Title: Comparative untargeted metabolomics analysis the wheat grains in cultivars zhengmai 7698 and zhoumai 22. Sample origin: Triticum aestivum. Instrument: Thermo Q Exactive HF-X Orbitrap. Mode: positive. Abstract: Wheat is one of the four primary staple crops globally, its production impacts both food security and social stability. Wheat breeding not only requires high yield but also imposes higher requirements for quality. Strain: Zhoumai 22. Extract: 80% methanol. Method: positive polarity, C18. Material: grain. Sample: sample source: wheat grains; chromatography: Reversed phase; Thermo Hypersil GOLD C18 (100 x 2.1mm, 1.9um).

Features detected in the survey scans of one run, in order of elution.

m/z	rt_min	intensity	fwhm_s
534.296	9.60	1.9e7	5
283.660	9.60	1.3e7	3
1299.885	9.60	1.0e7	3
437.205	9.60	7.5e6	8
421.329	9.60	7.0e6	5
661.436	9.60	6.5e6	5
737.953	9.60	4.8e6	3
576.281	9.60	4.2e6	4
104.107	9.61	2.6e7	6
184.073	9.61	1.7e7	8
602.274	9.61	1.7e7	8
790.270	9.61	7.5e6	9
658.428	9.61	6.6e6	5
518.822	9.61	6.6e6	3
799.981	9.61	6.4e6	4
723.287	9.61	4.5e6	9
401.266	9.62	2.7e7	5
654.297	9.62	2.3e7	8
526.304	9.62	1.8e7	5
1081.641	9.62	1.5e7	4
765.987	9.62	1.3e7	3
365.266	9.62	1.1e7	5
403.283	9.62	8.5e6	9
1458.934	9.62	6.4e6	5
557.501	9.62	6.4e6	7
1149.627	9.62	5.8e6	5
507.325	9.62	5.5e6	2
762.979	9.62	5.5e6	3
380.316	9.62	5.0e6	6
583.300	9.62	3.8e6	5
402.298	9.63	2.2e7	5
478.329	9.63	1.8e7	4
564.315	9.63	6.2e6	5
858.258	9.63	5.5e6	9
278.284	9.64	2.1e7	5
522.903	9.64	1.9e7	4
722.284	9.64	1.7e7	8
278.217	9.64	1.7e7	4
278.210	9.64	1.5e7	4
326.236	9.64	7.6e6	5
358.226	9.64	7.3e6	7
716.266	9.64	6.5e6	7
518.421	9.64	5.5e6	3
538.390	9.64	4.3e6	6
601.263	9.64	4.2e6	7
297.290	9.64	3.9e6	5
530.493	9.65	2.0e7	3
279.242	9.65	1.4e7	5
275.739	9.65	7.0e6	4
300.963	9.65	5.8e6	4
387.286	9.65	5.4e6	5
255.174	9.65	4.9e6	5
257.298	9.65	4.6e6	4
496.284	9.65	4.2e6	7
850.728	9.65	3.9e6	4
402.865	9.66	2.1e7	3
388.291	9.66	9.0e6	8
294.220	9.66	7.9e6	7
254.248	9.66	5.8e6	4
256.515	9.66	5.7e6	4
319.272	9.66	5.5e6	4
389.293	9.66	4.4e6	5
346.233	9.67	2.2e7	7
256.008	9.67	1.4e7	3
221.639	9.67	1.4e7	7
288.289	9.67	6.8e6	7
277.956	9.67	6.7e6	5
275.238	9.67	1.2e7	5
408.203	9.67	9.8e6	7
774.564	9.67	8.2e6	13
432.785	9.67	7.9e6	4
356.265	9.67	6.9e6	5
476.191	9.67	4.1e6	7
262.272	9.67	3.9e6	5
376.318	9.68	9.5e6	5
608.523	9.69	1.7e7	4
427.303	9.69	1.4e7	7
440.376	9.69	5.6e6	4
312.748	9.69	3.9e6	3
279.231	9.70	1.6e7	5
301.214	9.70	1.1e7	5
323.196	9.71	2.5e7	5
958.645	9.71	7.3e6	10
495.308	9.71	4.8e6	8
362.339	9.71	3.9e6	6
1031.588	9.73	5.3e6	8
485.360	9.73	5.3e6	6
385.178	9.73	4.3e6	7
299.196	9.74	2.7e7	6
325.205	9.74	1.5e7	5
410.762	9.74	1.3e7	6
599.503	9.74	1.1e7	23
107.064	9.74	1.0e7	10
780.551	9.74	9.2e6	8
369.297	9.74	9.0e6	8
796.547	9.74	7.7e6	9
107.067	9.74	6.8e6	8
107.176	9.74	5.7e6	11
745.478	9.74	5.3e6	7
569.381	9.74	4.5e6	8
490.287	9.75	1.8e7	8
133.035	9.75	1.3e7	9
163.013	9.75	9.7e6	19
141.031	9.75	8.4e6	26
367.183	9.75	7.8e6	6
435.171	9.75	7.1e6	6
197.079	9.75	5.5e6	21
463.318	9.75	4.7e6	6
215.126	9.75	4.6e6	8
592.499	9.75	4.5e6	7
172.094	9.75	3.8e6	18
158.964	9.76	1.2e7	10
413.324	9.76	1.1e7	10
457.350	9.76	1.0e7	10
181.038	9.76	8.7e6	7
183.063	9.76	6.6e6	10
917.720	9.76	5.5e6	8
397.292	9.76	4.9e6	4
294.939	9.76	4.1e6	8
326.305	9.77	2.2e7	5
791.481	9.77	7.8e6	8
220.935	9.77	6.9e6	8
479.313	9.77	6.2e6	4
766.536	9.77	4.3e6	10
875.556	9.77	3.8e6	5
559.517	9.78	1.5e7	6
288.922	9.78	1.4e7	20
393.297	9.78	9.8e6	11
643.527	9.78	8.4e6	8
342.116	9.78	7.1e6	19
445.271	9.78	7.1e6	4
413.266	9.78	7.0e6	25
300.199	9.78	4.5e6	6
325.271	9.78	4.5e6	6
770.502	9.78	4.4e6	6
589.428	9.78	4.3e6	11
498.901	9.78	4.0e6	8
469.365	9.79	2.0e7	6
617.267	9.79	1.8e7	4
868.531	9.79	8.2e6	4
501.376	9.79	7.8e6	13
851.549	9.79	7.6e6	5
647.558	9.79	6.7e6	9
545.402	9.79	6.4e6	11
347.196	9.79	5.6e6	5
685.255	9.79	4.8e6	3
227.116	9.79	4.2e6	24
403.282	9.79	3.8e6	2
595.285	9.80	2.4e7	6
351.230	9.80	1.7e7	3
537.535	9.80	9.4e6	7
373.211	9.80	8.8e6	5
382.280	9.80	6.8e6	5
359.247	9.80	6.1e6	3
348.311	9.80	4.6e6	2
846.549	9.80	4.1e6	3
429.373	9.80	4.0e6	4
325.755	9.81	2.2e7	3
114.091	9.81	1.2e7	2
399.259	9.81	9.8e6	2
327.220	9.81	9.8e6	3
430.914	9.81	9.5e6	11
612.325	9.81	8.6e6	9
505.206	9.81	7.5e6	3
373.252	9.81	7.3e6	3
489.241	9.81	7.2e6	3
362.926	9.81	7.2e6	13
483.224	9.81	6.6e6	4
445.793	9.81	5.6e6	3
375.248	9.81	5.4e6	4
301.075	9.81	5.3e6	38
696.508	9.82	1.9e7	4
490.894	9.82	1.7e7	3
350.257	9.82	1.5e7	4
683.543	9.82	1.4e7	5
631.527	9.82	1.3e7	10
1277.902	9.82	8.3e6	4
424.897	9.82	5.5e6	7
744.553	9.82	5.1e6	8
282.323	9.83	2.6e7	3
282.227	9.83	2.0e7	3
104.107	9.83	1.8e7	7
305.285	9.83	1.6e7	3
304.200	9.83	1.6e7	3
304.328	9.83	1.3e7	3
416.313	9.83	1.3e7	6
399.326	9.83	1.2e7	6
437.219	9.83	8.7e6	4
521.344	9.83	5.5e6	4
607.026	9.84	2.4e7	5
239.237	9.84	8.3e6	5
369.240	9.84	7.7e6	4
1017.687	9.84	1.2e7	6
421.308	9.84	8.9e6	4
1303.918	9.85	2.3e7	5
320.235	9.85	2.2e7	15
241.236	9.85	1.9e7	9
304.194	9.85	1.9e7	5
304.595	9.85	1.3e7	7
485.264	9.85	1.3e7	7
